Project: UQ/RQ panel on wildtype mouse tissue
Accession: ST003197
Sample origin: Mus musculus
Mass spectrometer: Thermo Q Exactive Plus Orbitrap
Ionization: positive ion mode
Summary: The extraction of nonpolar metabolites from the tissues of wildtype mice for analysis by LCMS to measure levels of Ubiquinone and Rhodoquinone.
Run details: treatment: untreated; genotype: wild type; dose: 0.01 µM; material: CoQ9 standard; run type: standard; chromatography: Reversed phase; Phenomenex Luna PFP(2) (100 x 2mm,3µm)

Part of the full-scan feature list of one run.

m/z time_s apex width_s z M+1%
723.5 28 1.0e4 1 - -
720.6 28 9.9e3 3 - -
616.5 28 9.3e3 4 - -
614.5 28 8.9e3 2 1 42
835.6 28 1.7e4 6 - -
832.6 28 1.1e4 3 1 58
686.5 28 9.2e3 1 - -
688.5 28 9.0e3 4 - -
601.5 29 2.0e4 19 - -
886.5 29 9.0e3 6 - -
603.5 29 2.5e4 1 - -
652.4 29 2.2e4 1 1 27
680.5 29 1.5e4 4 - -
686.3 29 1.2e4 1 - -
696.4 29 1.2e4 2 - -
608.4 29 2.7e4 1 1 31
666.4 29 8.4e3 2 - -
622.4 29 1.0e4 1 - -
840.5 29 1.3e4 3 - -
636.4 29 2.2e4 2 1 40
738.5 29 1.7e4 2 1 31
724.5 29 1.1e4 2 - -
650.4 30 2.2e4 2 - -
694.5 30 1.8e4 2 1 48
610.2 30 1.4e4 3 1 33
611.2 30 1.1e4 5 - -
708.5 30 2.4e4 6 1 45
752.5 30 1.9e4 2 - -
630.6 30 1.4e4 9 - -
796.5 30 1.2e4 2 1 63
606.4 30 3.3e4 2 1 32
665.5 30 1.9e4 4 - -
620.4 30 2.8e4 6 1 37
909.5 30 2.4e4 7 - -
722.5 30 1.8e4 4 - -
612.2 30 8.7e3 4 - -
817.7 31 1.0e4 2 - -
651.5 32 1.1e4 1 - -
602.5 32 1.0e4 2 - -
629.5 32 3.5e4 6 - -
838.6 32 1.1e4 2 - -
759.6 32 3.5e4 4 - -
647.5 32 1.8e4 1 - -
603.5 33 1.3e4 1 - -
758.6 34 4.1e4 1 - -
648.5 34 1.2e4 4 - -
692.5 35 8.6e3 4 - -
604.4 35 1.2e4 4 - -
761.6 36 4.1e4 1 - -
662.4 36 1.0e4 4 - -
684.3 36 1.6e4 1 - -
618.4 36 1.4e4 3 - -
790.6 36 1.2e4 2 - -
629.5 36 2.2e4 1 - -
632.4 36 9.1e3 4 - -
663.5 37 4.6e4 4 - -
909.5 37 2.2e4 6 - -
629.5 38 2.6e4 2 - -
616.5 38 1.8e4 1 - -
625.5 38 1.0e4 1 - -
611.2 38 9.5e3 3 - -
616.5 39 3.8e4 1 - -
817.7 39 9.3e3 4 - -
909.5 39 1.8e4 2 - -
612.2 39 8.8e3 5 - -
835.6 40 1.1e4 6 - -
601.5 40 1.6e4 3 1 44
625.5 40 1.2e4 3 - -
621.4 40 1.0e4 4 - -
605.5 40 9.4e3 6 - -
838.6 41 1.2e4 7 - -
603.5 41 1.5e4 7 - -
630.6 41 1.1e4 5 - -
610.2 42 1.4e4 2 - -
684.2 42 2.1e4 20 - -
674.5 42 5.3e4 2 1 41
909.5 42 2.1e4 1 - -
679.5 42 1.1e4 3 - -
625.5 42 1.3e4 1 1 49
605.5 43 9.2e3 3 - -
663.5 43 5.3e4 5 - -
732.5 43 3.8e4 3 - -
858.5 43 1.2e4 3 - -
881.5 43 8.9e3 2 - -
808.6 43 3.6e4 6 1 44
734.6 43 2.2e4 61 - -
910.5 43 2.2e4 3 - -
931.5 43 1.0e4 2 - -
783.6 43 1.6e4 19 - -
610.2 43 1.5e4 4 - -
817.5 43 1.4e4 2 1 55
737.5 43 1.3e4 1 1 46
780.6 43 1.1e4 3 - -
625.5 44 1.0e4 1 - -
909.5 44 4.0e4 3 - -
733.6 44 1.8e4 2 - -
603.5 44 1.5e4 1 - -
833.4 44 1.1e4 2 - -
762.6 45 3.9e4 4 - -
648.5 45 1.3e4 1 - -
611.2 45 9.6e3 23 - -
790.6 45 4.2e4 3 1 42
792.6 46 1.4e4 2 1 47
941.5 46 8.6e3 22 - -
802.7 47 1.6e4 75 - -
625.5 47 1.2e4 3 - -
680.5 47 1.2e4 2 - -
647.5 47 1.7e4 1 - -
748.5 47 1.3e4 2 1 52
701.4 47 1.1e4 4 - -
848.6 47 1.9e4 2 1 56
817.7 47 9.7e3 6 - -
603.5 48 1.6e4 3 - -
838.6 48 1.1e4 7 - -
630.5 48 9.9e3 2 - -
601.5 48 1.8e4 5 1 38
704.5 48 1.5e4 2 1 40
817.7 49 1.2e4 1 - -
625.5 49 1.2e4 1 - -
660.5 49 1.8e4 2 - -
603.5 49 1.6e4 1 1 38
630.5 49 9.0e3 1 - -
630.5 50 1.0e4 1 - -
884.6 50 1.0e4 2 - -
603.5 50 1.4e4 2 - -
616.5 51 2.3e4 2 1 38
841.6 51 1.0e4 2 - -
630.5 51 1.1e4 1 - -
835.6 51 1.2e4 43 - -
840.6 51 2.2e4 3 - -
625.5 52 1.2e4 2 - -
817.7 52 1.1e4 3 - -
630.5 52 1.1e4 1 - -
605.5 52 9.5e3 2 - -
759.6 53 3.2e4 57 - -
601.5 53 1.4e4 1 - -
603.5 53 1.6e4 2 - -
619.5 53 1.4e4 2 1 37
630.5 53 1.1e4 1 1 44
824.6 53 1.0e4 2 - -
790.5 53 3.0e4 1 - -
839.6 53 9.1e3 2 - -
909.5 53 2.2e4 5 - -
688.6 53 1.6e4 2 1 63
625.5 54 1.2e4 1 - -
605.5 54 8.7e3 2 - -
603.5 54 1.6e4 1 - -
601.5 54 1.5e4 1 1 50
629.5 54 3.3e4 24 1 29
601.5 54 1.4e4 2 - -
838.6 55 1.3e4 10 1 56
630.5 56 1.1e4 1 - -
651.5 57 1.2e4 15 1 41
630.6 58 1.1e4 3 1 49
783.6 58 1.4e4 2 - -
603.5 58 1.9e4 2 - -
647.5 58 1.8e4 1 - -
601.5 58 1.6e4 5 - -
763.6 58 1.6e4 26 - -
701.4 58 9.0e3 5 - -
817.7 59 1.1e4 3 - -
909.5 59 2.2e4 3 - -
766.5 59 2.0e4 6 - -
817.7 59 8.5e3 1 - -
909.5 59 2.1e4 1 - -
767.5 60 9.2e3 4 - -
620.4 60 2.0e4 4 - -
625.5 60 1.3e4 1 - -
651.5 60 9.6e3 4 - -
909.5 60 2.0e4 1 - -
723.5 60 1.0e4 5 - -
735.6 61 1.2e4 35 - -
603.5 61 1.6e4 2 1 37
722.5 61 2.4e4 5 - -
625.5 61 1.3e4 1 - -
817.7 61 9.6e3 1 - -
605.5 61 8.7e3 2 - -
630.5 61 1.1e4 3 - -
688.5 62 1.4e4 3 1 40
622.4 62 9.3e3 4 - -
909.5 62 2.2e4 3 - -
603.5 62 1.4e4 1 - -
605.5 62 9.3e3 1 - -
817.7 62 1.1e4 1 - -
601.5 62 1.6e4 2 - -
603.5 62 1.6e4 1 1 40
679.5 62 1.2e4 4 - -
773.5 62 1.0e4 2 - -
601.5 63 1.5e4 1 - -
644.5 63 1.8e4 5 1 34
817.7 63 1.0e4 1 - -
678.5 63 2.6e4 5 - -
625.5 63 1.3e4 2 - -
603.5 63 1.6e4 1 - -
601.5 63 1.2e4 1 - -
630.5 64 1.0e4 1 1 47
634.5 64 2.9e4 2 1 48
603.5 64 1.4e4 1 - -
601.5 64 1.5e4 2 - -
625.5 64 1.3e4 2 - -
817.7 64 1.1e4 1 - -
629.5 65 2.9e4 2 1 36
651.5 65 8.9e3 1 - -
600.5 65 1.5e4 2 - -
610.2 65 1.4e4 1 - -
817.7 65 9.8e3 2 - -
630.5 65 9.9e3 1 - -
600.5 66 1.2e4 2 - -
686.2 66 1.4e4 47 - -
622.4 66 8.4e3 2 - -
601.5 66 1.4e4 1 - -
607.5 67 2.2e4 4 1 29
629.5 67 2.9e4 1 - -
605.5 67 1.0e4 3 - -
629.5 67 3.3e4 4 - -
608.0 68 1.7e4 4 - -
625.5 68 1.2e4 1 - -
603.5 68 1.6e4 3 1 46
680.5 68 1.2e4 9 1 50
610.2 68 1.4e4 2 - -
630.5 68 9.0e3 2 - -
909.5 69 2.3e4 6 - -
685.2 69 1.7e4 205 - -
817.7 69 9.6e3 1 - -
625.5 69 1.4e4 2 - -
658.5 69 9.7e3 8 1 47
603.5 70 1.5e4 2 1 47
817.7 70 1.1e4 1 - -
610.2 70 1.4e4 3 - -
603.5 71 1.6e4 1 - -
630.6 71 1.0e4 3 - -
601.5 71 1.5e4 16 - -
629.5 71 2.9e4 0 - -
625.5 71 1.2e4 1 - -
817.7 71 1.0e4 2 - -
709.5 71 8.4e3 3 - -
636.5 72 2.4e4 4 1 31
637.0 72 1.5e4 4 - -
610.2 72 1.4e4 1 - -
817.7 72 9.1e3 1 - -
663.5 72 3.6e4 4 - -
614.5 72 1.1e4 2 - -
605.5 72 9.9e3 1 - -
612.2 72 8.6e3 8 - -
909.5 72 2.3e4 4 - -
630.6 73 9.9e3 2 - -
614.5 73 1.1e4 2 - -
629.5 74 3.3e4 15 - -
610.2 74 1.4e4 4 - -
625.5 74 1.2e4 2 1 56
605.5 74 8.8e3 3 1 36
812.6 75 5.2e4 17 - -
790.6 75 2.6e4 47 - -
666.5 75 8.4e3 5 - -
663.5 76 4.0e4 2 - -
614.5 76 1.0e4 3 - -
838.6 76 1.2e4 7 - -
817.7 76 1.0e4 2 - -
909.5 76 2.4e4 6 - -
603.5 76 1.8e4 1 - -
630.6 77 1.2e4 2 - -
605.5 77 9.7e3 1 - -
666.0 77 1.4e4 5 - -
665.5 77 2.0e4 6 - -
651.5 77 1.2e4 17 - -
625.5 77 1.2e4 2 - -
605.5 78 8.7e3 1 1 48
603.5 79 1.5e4 1 - -
817.7 79 1.1e4 1 - -
621.4 79 1.0e4 9 - -
907.6 79 9.5e3 10 - -
625.5 79 1.3e4 2 - -
630.6 79 1.2e4 14 - -
603.5 80 1.6e4 1 - -
611.2 80 1.0e4 78 - -
603.5 81 1.6e4 1 - -
817.7 81 1.2e4 2 - -
625.5 82 1.3e4 1 - -
694.5 82 1.5e4 5 - -
603.5 82 2.0e4 3 1 33
812.6 82 5.3e4 36 - -
663.5 82 5.1e4 9 - -
716.5 83 1.1e4 3 - -
695.0 83 1.3e4 5 - -
625.5 83 1.3e4 3 1 55
763.6 83 1.5e4 49 1 25
817.7 84 9.5e3 2 - -
909.5 84 2.4e4 5 - -
605.5 85 9.0e3 1 - -
663.5 86 5.1e4 2 - -
672.5 86 1.2e4 7 - -
817.7 86 1.2e4 2 - -
601.5 86 1.6e4 1 - -
605.5 86 1.0e4 1 - -
625.5 86 1.3e4 3 - -
605.5 87 9.0e3 1 1 46
817.7 87 1.3e4 1 - -
625.5 88 1.0e4 1 - -
686.2 88 1.0e4 1 - -
909.5 88 2.4e4 1 - -
648.5 88 1.1e4 3 - -
647.5 89 1.8e4 2 - -
603.5 89 1.8e4 5 1 51
680.5 89 1.4e4 2 - -
909.5 89 2.2e4 2 - -
601.5 89 1.7e4 4 - -
625.5 90 1.1e4 1 - -
723.5 90 1.4e4 5 - -
817.7 90 8.9e3 2 1 66
909.5 90 2.0e4 1 - -
604.5 91 8.6e3 2 - -
603.5 91 1.8e4 3 - -
605.5 91 9.7e3 1 - -
909.5 92 2.0e4 1 - -
610.2 92 1.5e4 36 - -
663.5 92 5.4e4 2 - -
817.7 92 1.3e4 5 - -
862.6 93 1.0e4 33 - -
664.5 93 3.9e4 7 - -
909.5 93 2.4e4 1 - -
758.6 94 5.4e4 2 - -
605.6 95 9.2e3 1 - -
651.5 95 1.2e4 20 - -
603.5 95 1.5e4 1 - -
605.5 95 8.7e3 1 - -
817.7 96 9.7e3 1 - -
909.5 96 2.2e4 1 - -
758.6 96 5.3e4 1 - -
603.5 96 1.7e4 1 1 43
620.4 96 1.5e4 8 - -
909.5 97 2.3e4 2 - -
752.5 97 1.0e4 5 1 36
762.6 97 4.2e4 22 - -
817.7 97 9.6e3 2 - -
625.5 98 1.5e4 1 - -
758.2 98 1.8e4 209 - -
620.5 98 1.0e4 1 - -
817.7 98 9.7e3 1 - -
605.5 99 1.1e4 3 - -
648.5 99 1.0e4 3 - -
817.7 99 9.8e3 1 - -
603.5 100 2.0e4 2 1 48
612.2 100 9.6e3 2 - -
647.5 100 1.9e4 2 - -
625.5 100 1.2e4 2 - -
909.5 100 3.0e4 3 - -
605.5 100 9.3e3 1 - -
603.5 100 1.8e4 1 - -
791.6 101 1.1e4 9 - -
817.7 101 1.3e4 2 - -
603.5 101 1.8e4 1 - -
605.5 101 9.7e3 2 - -
783.6 101 1.4e4 53 - -
909.5 102 2.4e4 1 - -
625.5 102 1.2e4 2 1 56
839.6 103 8.7e3 4 - -
601.5 103 1.8e4 19 - -
630.6 103 1.4e4 14 - -
605.5 103 1.1e4 2 - -
603.5 103 2.0e4 4 - -
817.7 103 1.1e4 2 - -
648.5 103 1.0e4 2 - -
625.5 104 1.3e4 4 - -
604.5 104 8.6e3 1 - -
817.7 105 1.1e4 1 - -
604.5 105 8.5e3 2 - -
605.5 105 9.5e3 1 - -
911.6 106 1.3e4 14 - -
817.7 106 1.1e4 2 - -
603.5 106 2.0e4 4 - -
909.5 106 2.9e4 1 - -
858.5 107 8.6e3 25 - -
642.5 107 8.5e3 3 - -
619.5 107 1.1e4 4 - -
909.5 107 3.3e4 3 - -
790.6 107 2.2e4 4 - -
817.7 107 9.6e3 2 - -
604.5 108 8.7e3 2 - -
931.5 108 8.4e3 10 - -
625.5 108 1.1e4 3 - -
619.5 108 1.1e4 2 - -
758.6 108 5.3e4 2 - -
817.7 108 1.1e4 1 - -
838.6 108 9.4e3 2 - -
630.6 109 1.5e4 5 - -
686.2 110 1.4e4 90 - -
603.5 110 1.9e4 5 - -
651.5 110 1.3e4 10 - -
817.7 110 1.0e4 1 - -
814.7 110 3.7e4 2 - -
909.5 111 2.7e4 1 - -
680.5 111 1.3e4 15 - -
605.5 111 1.2e4 3 - -
642.5 111 8.5e3 2 - -
817.7 112 1.0e4 1 - -
614.0 112 1.5e4 1 - -
606.5 112 1.1e4 2 1 34
781.6 112 1.0e4 5 - -
625.5 112 9.2e3 1 - -
658.0 112 1.1e4 2 - -
